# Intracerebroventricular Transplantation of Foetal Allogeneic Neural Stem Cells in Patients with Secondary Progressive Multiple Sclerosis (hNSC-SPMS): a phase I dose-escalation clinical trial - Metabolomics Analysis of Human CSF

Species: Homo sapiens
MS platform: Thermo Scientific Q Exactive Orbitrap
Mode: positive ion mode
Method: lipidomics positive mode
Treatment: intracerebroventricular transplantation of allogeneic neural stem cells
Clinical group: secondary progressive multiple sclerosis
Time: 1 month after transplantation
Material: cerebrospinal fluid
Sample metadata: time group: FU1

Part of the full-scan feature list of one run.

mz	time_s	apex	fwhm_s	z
354.284	116	9.5e4	143	-
482.404	116	8.5e4	18	-
438.379	116	8.0e4	18	-
289.076	116	7.7e4	17	-
451.075	116	7.6e4	11	-
327.057	116	5.4e4	9	-
709.147	118	1.6e5	6	-
410.374	118	1.5e5	9	-
374.302	118	1.5e5	9	-
725.121	118	1.2e5	6	-
567.101	118	1.0e5	7	-
171.149	118	7.2e4	117	-
342.998	118	5.3e4	9	-
475.094	119	2.4e5	5	1
605.178	119	2.3e5	4	1
523.069	119	2.1e5	6	-
326.965	119	1.9e5	7	-
357.049	119	1.9e5	15	-
344.976	119	1.9e5	4	-
401.075	119	1.6e5	10	-
382.043	119	1.5e5	11	1
228.196	119	1.3e5	28	-
433.047	119	1.2e5	6	-
449.096	119	1.2e5	9	-
324.986	119	1.1e5	17	-
361.007	119	9.1e4	10	-
357.300	119	9.1e4	9	-
437.272	119	6.9e4	23	-
335.294	119	5.7e4	6	-
334.310	120	1.0e5	6	-
589.327	121	2.5e5	6	1
449.079	121	2.1e5	14	1
263.236	121	1.5e5	9	-
531.274	121	1.5e5	6	-
420.153	121	1.3e5	7	-
471.060	121	1.0e5	7	-
491.125	121	7.9e4	11	-
143.055	122	1.1e5	77	-
452.394	122	5.6e4	10	-
204.090	122	3.3e4	9	-
371.304	124	8.6e4	6	-
341.305	124	8.1e4	15	-
285.298	124	7.5e4	11	-
412.093	124	4.2e4	7	-
461.288	124	3.8e4	6	-
563.090	125	1.4e5	6	-
329.007	126	5.5e4	11	-
299.257	127	6.4e4	7	-
265.167	127	5.3e4	6	-
297.278	127	5.1e4	9	-
250.966	127	3.3e4	9	-
573.146	129	2.6e5	5	-
778.209	129	2.3e5	4	-
724.408	129	2.1e5	6	-
551.166	129	2.0e5	5	-
449.336	129	2.0e5	14	-
819.236	129	1.6e5	6	-
659.287	129	1.5e5	7	-
597.114	129	1.3e5	21	-
780.209	129	1.1e5	6	-
612.216	129	1.1e5	9	-
281.247	129	3.0e4	9	-
478.388	130	1.3e5	12	-
412.388	130	1.1e5	10	-
554.543	130	1.1e5	7	-
372.843	130	7.2e4	10	-
489.090	130	6.4e4	15	-
553.811	131	1.8e5	9	-
281.042	131	1.4e5	17	-
554.531	131	1.3e5	11	-
339.039	131	8.6e4	9	-
610.238	131	8.6e4	12	-
563.165	131	7.4e4	11	-
619.139	131	7.3e4	10	-
360.064	131	7.1e4	23	-
329.035	131	6.6e4	10	-
369.371	131	6.5e4	7	-
223.156	131	6.2e4	12	-
283.054	131	6.1e4	11	-
251.037	131	4.7e4	9	-
239.149	131	4.6e4	71	-
269.247	131	3.3e4	11	-
507.065	132	1.6e5	5	-
429.252	132	1.3e5	6	-
491.035	132	1.3e5	9	-
371.901	132	9.8e4	12	-
435.256	132	8.7e4	7	-
641.120	132	5.7e4	6	-
331.284	134	2.5e5	7	-
265.252	134	1.6e5	9	-
247.242	134	7.9e4	6	-
725.142	135	2.0e5	4	-
730.244	135	1.4e5	4	-
304.261	135	7.4e4	12	-
644.188	136	9.6e4	9	-
283.263	136	4.7e4	31	-
535.199	137	2.3e5	5	-
238.078	137	2.1e5	6	-
239.076	137	1.9e5	6	-
181.071	137	1.7e5	6	-
360.323	137	1.6e5	5	-
506.087	137	1.6e5	11	-
515.102	137	1.4e5	4	-
498.167	137	1.3e5	5	-
522.204	137	1.1e5	6	-
311.098	137	1.0e5	5	-
163.060	137	1.0e5	7	-
420.331	137	4.1e4	5	-
545.079	139	1.2e5	7	1
521.117	139	8.3e4	7	-
379.282	139	6.1e4	7	-
204.090	139	4.1e4	7	-
228.159	139	3.0e4	9	-
361.007	140	7.0e4	10	-
269.211	140	3.6e4	85	-
326.964	141	2.5e5	6	1
605.178	141	2.5e5	7	1
561.098	141	2.3e5	6	1
401.075	141	1.9e5	10	1
344.976	141	1.9e5	6	-
695.094	141	1.6e5	11	1
382.044	141	1.5e5	7	-
357.050	141	1.5e5	12	-
523.068	141	1.5e5	5	-
475.185	141	1.3e5	5	-
433.047	141	1.3e5	5	-
491.125	141	1.3e5	6	-
655.103	141	1.1e5	7	-
627.161	141	1.1e5	7	-
948.235	141	1.1e5	6	-
949.233	141	1.1e5	4	-
324.986	141	9.2e4	16	-
419.085	141	7.9e4	11	-
343.014	141	6.9e4	12	-
583.082	141	5.4e4	6	-
585.114	141	5.3e4	7	-
415.341	142	1.2e5	6	-
482.405	142	4.6e4	29	-
655.131	143	2.6e5	6	1
781.187	143	2.3e5	6	-
782.189	143	2.2e5	5	-
653.119	143	2.1e5	5	-
334.310	143	8.9e4	9	-
684.256	143	5.9e4	10	-
610.182	143	5.6e4	9	-
173.129	143	4.3e4	83	-
249.058	143	4.3e4	6	-
228.232	143	3.7e4	11	-
341.305	147	5.4e4	18	-
381.297	149	1.1e5	8	-
780.206	149	9.4e4	5	-
745.155	149	5.8e4	9	-
583.205	149	3.7e4	9	-
589.121	150	1.0e5	6	-
597.223	150	7.7e4	9	1
619.097	150	6.9e4	8	-
598.113	150	5.7e4	8	-
599.111	150	4.3e4	5	-
656.169	150	4.1e4	8	-
447.346	151	1.5e5	8	1
596.223	151	1.1e5	13	-
507.157	151	7.2e4	27	-
319.299	151	7.2e4	9	-
506.106	151	5.4e4	9	-
536.165	151	4.6e4	15	-
412.094	151	3.3e4	28	-
850.250	152	2.4e5	5	1
429.240	152	1.9e5	10	1
580.105	152	1.4e5	10	-
491.034	152	1.3e5	8	-
651.102	152	1.3e5	6	1
507.066	152	1.3e5	6	-
581.103	152	9.2e4	9	-
658.204	152	7.6e4	4	-
579.195	152	5.2e4	8	-
567.123	152	4.8e4	5	-
492.404	152	4.6e4	9	-
639.160	152	3.3e4	6	-
438.379	152	2.9e4	84	-
730.244	154	2.3e5	6	1
651.144	154	1.4e5	6	1
261.148	154	7.5e4	9	-
436.342	154	7.1e4	10	-
478.178	154	4.6e4	9	-
495.269	154	3.4e4	12	-
416.215	154	2.6e4	95	-
404.993	154	2.6e4	40	-
693.138	155	2.2e5	5	1
695.095	155	8.4e4	5	1
259.190	155	5.9e4	9	-
840.156	155	4.5e4	11	1
673.113	155	4.0e4	9	-
302.058	155	2.7e4	55	-
522.118	156	4.0e4	8	-
853.228	156	3.7e4	9	-
508.190	157	3.9e4	5	-
247.167	157	2.6e4	62	-
729.187	159	5.9e4	5	-
262.982	159	4.9e4	53	-
521.183	159	2.8e4	20	-
344.985	159	2.8e4	22	-
790.246	159	2.6e4	5	-
211.144	159	2.3e4	51	-
227.106	159	2.3e4	39	-
791.246	159	2.3e4	5	-
185.129	159	1.8e4	42	-
360.324	160	2.6e5	8	1
321.315	160	1.2e5	8	-
669.154	160	9.2e4	7	-
595.157	160	7.5e4	9	1
647.165	160	6.8e4	7	-
670.154	160	6.6e4	5	1
312.326	160	5.6e4	9	-
329.007	160	4.3e4	39	-
633.193	160	3.3e4	20	-
420.332	160	3.0e4	53	-
136.734	160	2.7e4	5	-
671.244	160	2.2e4	13	-
578.126	160	2.1e4	5	-
441.297	161	3.3e4	8	-
187.144	161	2.5e4	63	-
155.118	161	1.7e4	17	-
781.188	163	1.8e5	7	1
419.315	163	1.1e5	13	1
741.195	163	6.6e4	7	1
797.161	163	5.4e4	5	-
798.162	163	4.7e4	7	-
368.425	163	4.1e4	10	-
894.254	163	3.6e4	8	1
389.015	163	3.4e4	45	-
337.075	163	2.1e4	17	-
210.106	163	1.5e4	27	-
780.190	164	8.1e4	9	-
552.197	164	3.3e4	5	-
168.102	164	1.8e4	74	-
154.098	164	1.8e4	26	-
250.178	164	1.7e4	26	-
614.164	165	4.4e4	13	-
598.200	165	1.7e4	16	-
523.188	165	1.7e4	18	-
331.284	165	1.5e4	23	-
366.373	167	1.1e5	13	1
745.153	167	7.6e4	10	1
803.206	167	6.9e4	8	1
433.331	167	3.4e4	9	-
128.107	167	1.5e4	9	-
473.265	168	4.6e4	62	-
711.494	168	4.4e4	8	-
767.135	168	3.2e4	12	-
583.207	168	1.8e4	8	-
168.113	168	1.3e4	10	-
757.255	169	1.7e5	5	1
206.175	169	1.8e4	20	-
329.127	169	1.6e4	12	-
153.102	169	1.4e4	13	-
953.224	170	5.4e4	7	1
912.197	170	5.2e4	8	1
340.358	170	2.9e4	7	-
447.347	172	1.4e5	10	1
469.329	172	3.2e4	5	-
519.344	172	1.7e4	27	-
687.183	173	5.0e4	8	-
505.400	173	4.4e4	8	-
474.268	173	1.4e4	27	-
614.484	173	1.4e4	21	-
685.186	174	6.2e4	8	-
261.131	174	2.0e4	60	-
208.133	174	1.4e4	10	-
721.507	176	2.0e5	7	-
596.137	176	7.9e4	8	-
750.558	176	6.4e4	8	-
707.169	176	4.4e4	9	-
965.297	176	3.7e4	5	1
708.170	176	3.3e4	8	-
680.481	176	3.1e4	8	-
723.513	176	2.9e4	5	-
924.270	176	2.8e4	5	1
764.574	176	2.4e4	7	-
656.195	176	2.2e4	5	-
226.110	176	1.5e4	14	-
305.075	177	3.5e4	35	-
665.460	177	2.1e4	5	-
671.246	178	1.7e4	27	-
367.070	180	6.8e4	54	-
852.229	180	5.5e4	7	-
853.230	180	5.3e4	7	1
185.086	180	5.2e4	73	-
894.257	180	4.3e4	5	-
394.346	180	4.0e4	8	-
284.047	180	3.6e4	43	-
300.024	180	3.3e4	39	-
167.048	180	2.9e4	58	-
198.989	180	2.9e4	53	-
162.067	180	2.7e4	46	-
341.001	180	2.4e4	36	-
307.012	180	1.9e4	20	-
241.036	181	5.8e4	36	-
201.097	181	4.8e4	40	-
180.978	181	2.9e4	35	-
328.091	181	2.9e4	43	-
183.012	181	2.7e4	44	-
222.005	181	2.0e4	35	-
265.175	181	1.8e4	22	-
338.968	181	1.8e4	17	-
266.171	181	1.4e4	22	-
279.232	181	1.4e4	7	-
260.117	182	2.2e5	70	-
223.121	182	4.6e4	62	-
304.115	182	1.6e4	12	-
187.083	182	1.4e4	20	-
760.585	183	1.1e5	7	1
346.126	183	1.1e5	35	-
158.013	183	9.4e4	60	-
179.077	183	9.3e4	53	-
342.071	183	6.7e4	38	1
261.155	183	3.9e4	43	-
277.008	183	3.3e4	34	-
282.014	183	2.4e4	31	-
206.028	183	2.3e4	39	-
202.129	183	2.3e4	39	-
160.017	183	2.3e4	60	-
327.020	183	1.7e4	7	-
200.023	183	1.6e4	12	-
325.060	183	1.4e4	14	-
204.090	185	6.1e4	53	-
258.998	185	3.4e4	35	-
163.064	185	3.3e4	43	-
369.067	185	2.2e4	33	-
197.129	185	1.4e4	10	-
128.107	185	1.2e4	8	-
161.066	186	2.3e5	99	-
303.078	186	1.4e5	36	-
361.102	186	1.3e5	40	1
326.094	186	1.1e5	38	1
264.172	186	9.6e4	47	-
265.168	186	8.6e4	46	-
347.122	186	8.0e4	38	-
142.035	186	7.7e4	55	-
303.114	186	4.5e4	35	-
176.983	186	3.4e4	48	-
158.973	186	2.7e4	62	-
368.071	186	2.6e4	40	-
201.109	186	2.3e4	43	-
279.112	186	2.0e4	40	-
219.144	186	1.9e4	37	-
219.030	187	8.9e4	56	-
218.107	187	5.8e4	51	-
322.990	187	4.4e4	44	-
158.049	187	3.9e4	46	-
203.077	187	2.5e4	39	-
222.093	187	2.0e4	30	-
228.083	187	1.8e4	26	-
227.056	187	1.6e4	17	-
284.083	187	1.6e4	13	-
496.340	187	1.4e4	9	-
156.033	187	1.3e4	17	-
325.023	189	4.4e4	56	-
244.115	189	2.1e4	34	-
522.598	189	1.9e4	8	-
274.975	189	1.7e4	23	-
319.030	189	1.4e4	10	-
319.055	190	9.8e4	40	1
301.045	190	7.0e4	35	1
237.101	190	6.1e4	56	-
183.062	190	5.6e4	57	-
205.086	190	4.2e4	61	-
205.067	190	2.6e4	51	-
139.988	190	2.6e4	60	-
240.987	190	2.5e4	35	-
261.120	190	2.5e4	53	-
568.567	190	2.1e4	7	-
317.022	190	2.1e4	29	-
186.086	190	2.0e4	34	-
224.098	190	2.0e4	34	-
225.009	190	1.9e4	18	-
361.078	190	1.9e4	31	-
595.157	190	1.6e4	16	-
153.102	190	1.6e4	13	-
177.044	191	2.0e5	50	-
279.148	191	1.2e5	50	1
750.559	191	1.1e5	8	1
218.070	191	1.0e5	64	-
263.145	191	7.8e4	48	-
199.001	191	6.9e4	51	-
764.574	191	5.3e4	8	1
184.057	191	4.6e4	39	-
304.079	191	3.8e4	43	-
285.067	191	3.2e4	33	-
319.092	191	2.8e4	29	-
200.997	191	2.7e4	61	-
265.143	191	1.8e4	30	-
261.031	191	1.8e4	30	-
279.184	191	1.7e4	29	-
217.075	191	1.5e4	20	-
512.504	193	6.7e4	8	-
680.481	193	5.1e4	8	-
177.080	193	4.6e4	50	-
195.054	193	4.4e4	59	-
247.114	193	4.3e4	40	-
321.080	193	2.7e4	39	-
